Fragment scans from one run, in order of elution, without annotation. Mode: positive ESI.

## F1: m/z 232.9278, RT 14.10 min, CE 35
(56.9134 100)
(140.9466 82)
(156.0210 81)
(185.1631 96)

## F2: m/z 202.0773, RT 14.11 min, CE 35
(102.0909 5)
(179.0934 4)
(184.9171 4)
(202.0772 100)

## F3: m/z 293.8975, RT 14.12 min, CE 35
(64.6958 40)
(80.1702 43)
(86.7015 45)
(97.1632 43)
(125.1324 44)
(147.3497 56)
(147.3576 92)
(147.3664 68)
(147.3758 52)
(147.3849 54)
(147.3929 48)
(173.4567 100)
(173.4642 63)
(220.2428 46)

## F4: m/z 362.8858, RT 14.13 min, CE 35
(75.0921 77)
(76.9190 65)
(84.0336 74)
(251.0296 84)
(327.7433 100)
(348.0402 93)

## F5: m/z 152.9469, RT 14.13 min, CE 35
(71.9140 68)
(72.1008 63)
(88.0104 54)
(102.0213 62)
(107.0005 100)
(112.1475 64)

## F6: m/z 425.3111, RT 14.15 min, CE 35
(71.9200 80)
(102.8564 81)
(102.9311 100)
(117.0259 77)
(151.1189 82)
(268.2901 92)

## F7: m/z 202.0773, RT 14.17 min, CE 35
(94.9812 4)
(102.0910 3)
(202.0772 100)

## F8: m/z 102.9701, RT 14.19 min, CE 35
(51.3954 22)
(62.6382 24)
(65.3866 26)
(86.0597 100)
(87.8800 26)

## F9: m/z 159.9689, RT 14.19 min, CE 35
(52.9524 42)
(92.0522 100)
(93.0364 80)
(139.8272 43)

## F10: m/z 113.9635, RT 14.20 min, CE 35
(54.9829 96)
(106.9992 100)

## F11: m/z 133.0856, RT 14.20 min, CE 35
(57.2167 84)
(58.0674 84)
(59.2770 81)
(63.1453 80)
(81.2729 74)
(89.2773 77)
(125.9401 79)
(127.2429 98)
(127.7043 97)
(131.3332 100)

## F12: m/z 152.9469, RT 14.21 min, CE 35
(60.1679 41)
(64.8401 44)
(67.7985 43)
(68.2530 41)
(107.0004 57)
(130.0163 67)
(132.5614 47)
(147.3321 49)
(147.3402 53)
(147.3494 100)
(147.3566 78)
(147.3673 83)
(147.3751 67)
(147.3849 38)
(151.1697 42)

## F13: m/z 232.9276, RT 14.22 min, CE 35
(90.0090 94)
(104.8748 94)
(175.1324 100)
(177.1996 95)
(219.9044 95)

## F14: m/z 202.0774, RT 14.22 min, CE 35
(97.8688 4)
(124.9094 4)
(181.9284 4)
(202.0772 100)

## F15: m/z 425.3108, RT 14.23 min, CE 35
(67.0572 45)
(130.1897 43)
(147.3360 51)
(147.3444 76)
(147.3536 100)
(147.3629 82)
(147.3714 84)
(147.3811 58)
(173.4576 78)
(173.4644 52)
(181.7039 47)
(182.5801 63)
(203.1777 43)
(392.9469 43)

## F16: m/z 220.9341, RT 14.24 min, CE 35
(90.9763 100)
(111.9372 26)
(122.4740 30)
(147.3314 35)
(147.3397 29)
(147.3499 58)
(147.3586 87)
(147.3685 45)
(147.3859 32)
(173.4601 54)
(181.0172 26)

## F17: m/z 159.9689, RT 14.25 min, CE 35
(62.0840 49)
(65.1264 50)
(66.4784 46)
(92.0525 100)
(93.0366 67)
(98.7683 47)

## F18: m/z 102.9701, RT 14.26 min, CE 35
(59.2677 11)
(59.7884 10)
(62.3403 11)
(66.3438 12)
(70.6656 11)
(72.4279 12)
(80.1553 11)
(86.0598 100)
(96.9510 11)

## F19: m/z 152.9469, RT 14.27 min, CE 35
(66.7662 49)
(90.3511 44)
(92.8000 52)
(95.2572 44)
(108.0440 70)
(110.6631 54)
(111.6074 49)
(130.0168 62)
(147.3453 69)
(147.3557 100)
(147.3644 70)
(147.3748 66)
(147.3823 53)
(149.7627 53)

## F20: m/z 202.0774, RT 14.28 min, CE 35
(60.0777 3)
(109.9758 4)
(141.1102 3)
(179.9313 4)
(202.0773 100)

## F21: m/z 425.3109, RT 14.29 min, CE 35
(81.0506 76)
(86.0187 81)
(95.8916 92)
(240.9660 84)
(356.8492 100)

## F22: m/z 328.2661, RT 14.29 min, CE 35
(73.0282 52)
(75.0259 74)
(89.0593 66)
(93.0364 100)
(98.9838 99)
(117.0724 58)
(118.0897 33)
(142.9221 35)
(151.0462 28)
(304.2299 54)
(311.0551 29)

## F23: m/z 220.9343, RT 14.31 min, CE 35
(54.0818 94)
(93.0665 100)
(136.8802 100)
(138.1511 98)
(191.9079 88)
(209.0475 98)

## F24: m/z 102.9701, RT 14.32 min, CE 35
(58.5228 20)
(62.2717 20)
(62.8037 19)
(79.2742 19)
(86.0597 100)
(93.9343 19)

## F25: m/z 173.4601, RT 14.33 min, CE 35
(52.4725 44)
(53.3408 46)
(53.7117 50)
(55.5177 42)
(57.6963 50)
(64.6753 44)
(67.1027 45)
(67.1380 40)
(68.8588 39)
(75.9297 41)
(85.5446 50)
(94.6766 37)
(95.7977 46)
(144.5789 44)
(158.7968 49)
(161.2404 54)
(173.4633 100)

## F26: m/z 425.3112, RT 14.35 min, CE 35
(82.8328 38)
(116.1602 46)
(130.7042 39)
(132.5010 52)
(134.8210 50)
(139.1873 39)
(140.4411 38)
(147.3332 38)
(147.3401 52)
(147.3475 69)
(147.3542 100)
(147.3615 76)
(147.3686 58)
(147.3762 58)
(147.3829 45)
(173.4598 87)
(224.3566 50)
(228.7415 40)
(364.3584 38)

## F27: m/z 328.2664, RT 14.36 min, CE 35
(75.0258 85)
(89.0594 54)
(93.0363 100)
(98.9838 82)
(142.1726 43)
(170.0023 38)
(184.7802 45)
(248.8178 44)
(279.0644 45)
(304.2324 47)

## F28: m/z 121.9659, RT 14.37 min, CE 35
(80.0492 61)
(89.9091 51)
(93.0571 75)
(94.0648 100)

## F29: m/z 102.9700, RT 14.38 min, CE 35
(54.3417 28)
(74.8522 34)
(86.0598 100)

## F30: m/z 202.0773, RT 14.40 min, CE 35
(72.9476 3)
(75.0025 4)
(104.9005 4)
(115.8361 4)
(117.8999 4)
(168.0111 3)
(176.7863 4)
(186.9690 4)
(202.0772 100)

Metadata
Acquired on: Obitrap ID-X Tribrid
Run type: pooled QC
Method: HILIC, positive ESI, metabolomics
Run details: material: Bone
Data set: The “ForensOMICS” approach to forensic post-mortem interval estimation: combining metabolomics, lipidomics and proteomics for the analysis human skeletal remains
